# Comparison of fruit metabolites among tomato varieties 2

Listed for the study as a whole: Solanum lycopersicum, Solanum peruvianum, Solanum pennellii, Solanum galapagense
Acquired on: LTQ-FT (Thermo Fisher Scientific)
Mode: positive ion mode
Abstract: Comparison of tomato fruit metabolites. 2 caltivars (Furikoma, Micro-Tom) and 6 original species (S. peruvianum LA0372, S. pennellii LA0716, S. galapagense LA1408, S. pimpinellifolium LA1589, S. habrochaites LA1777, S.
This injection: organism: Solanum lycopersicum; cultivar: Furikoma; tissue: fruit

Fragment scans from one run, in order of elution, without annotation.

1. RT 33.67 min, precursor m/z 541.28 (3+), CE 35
[491.39, 130] | [509.75, 107] | [525.87, 52] | [680.01, 48] | [736.55, 999].

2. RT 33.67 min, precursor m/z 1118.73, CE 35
[648.33, 324] | [870.42, 999] | [922.38, 490] | [1067.80, 473].

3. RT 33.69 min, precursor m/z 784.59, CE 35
[268.02, 65] | [333.22, 60] | [433.51, 41] | [502.39, 340] | [504.33, 999] | [520.31, 402] | [522.34, 99] | [608.27, 63] | [643.61, 118] | [671.20, 66] | [702.02, 123] | [705.00, 51] | [766.14, 186].

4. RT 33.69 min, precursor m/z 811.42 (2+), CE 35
[666.19, 127] | [680.28, 407] | [681.02, 74] | [722.76, 99] | [736.93, 999] | [737.91, 44] | [788.54, 201] | [793.69, 87] | [1066.42, 64] | [1164.49, 64] | [1165.53, 147] | [1166.55, 41] | [1222.57, 58].

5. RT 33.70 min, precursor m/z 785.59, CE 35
[455.19, 403] | [502.39, 851] | [503.62, 716] | [504.33, 934] | [505.50, 999] | [520.13, 410] | [521.46, 301] | [528.02, 754] | [554.20, 653] | [573.79, 349] | [643.75, 955] | [667.86, 316] | [727.92, 807] | [767.33, 573].

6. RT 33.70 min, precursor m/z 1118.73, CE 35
[964.09, 999] | [1067.88, 483] | [1100.14, 891].

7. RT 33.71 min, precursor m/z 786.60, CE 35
[502.30, 373] | [503.00, 142] | [522.20, 256] | [524.90, 348] | [553.16, 638] | [553.89, 477] | [601.54, 999] | [603.39, 147] | [639.17, 174] | [645.57, 130] | [699.14, 490] | [708.43, 327] | [741.79, 343] | [768.37, 757].

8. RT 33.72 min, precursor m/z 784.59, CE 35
[482.53, 82] | [502.31, 999] | [504.43, 799] | [520.45, 665] | [522.29, 133] | [532.36, 98] | [585.82, 302] | [599.60, 144] | [640.09, 171] | [698.05, 150] | [748.37, 180].

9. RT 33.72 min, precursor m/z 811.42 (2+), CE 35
[666.21, 130] | [680.21, 413] | [681.04, 156] | [722.90, 148] | [728.14, 74] | [736.32, 109] | [737.02, 999] | [788.30, 137] | [788.94, 65] | [793.57, 83] | [1066.44, 75] | [1164.66, 96] | [1165.52, 141] | [1222.62, 64].

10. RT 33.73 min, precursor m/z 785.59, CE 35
[319.31, 438] | [465.14, 389] | [481.76, 349] | [502.47, 540] | [503.45, 356] | [504.99, 497] | [509.41, 418] | [520.39, 517] | [521.25, 999] | [522.56, 360] | [549.65, 948] | [602.25, 905] | [746.65, 420] | [767.84, 386].

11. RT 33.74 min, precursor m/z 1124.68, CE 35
[995.56, 69] | [1038.48, 48] | [1065.82, 259] | [1066.63, 999] | [1096.63, 40] | [1105.81, 44] | [1106.60, 226].

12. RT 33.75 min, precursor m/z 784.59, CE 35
[502.41, 550] | [504.46, 604] | [520.37, 999] | [522.32, 255] | [524.10, 99] | [534.44, 150] | [553.30, 353] | [601.28, 246] | [606.08, 290] | [643.28, 475] | [682.56, 272] | [724.55, 167] | [755.12, 92] | [766.33, 146].
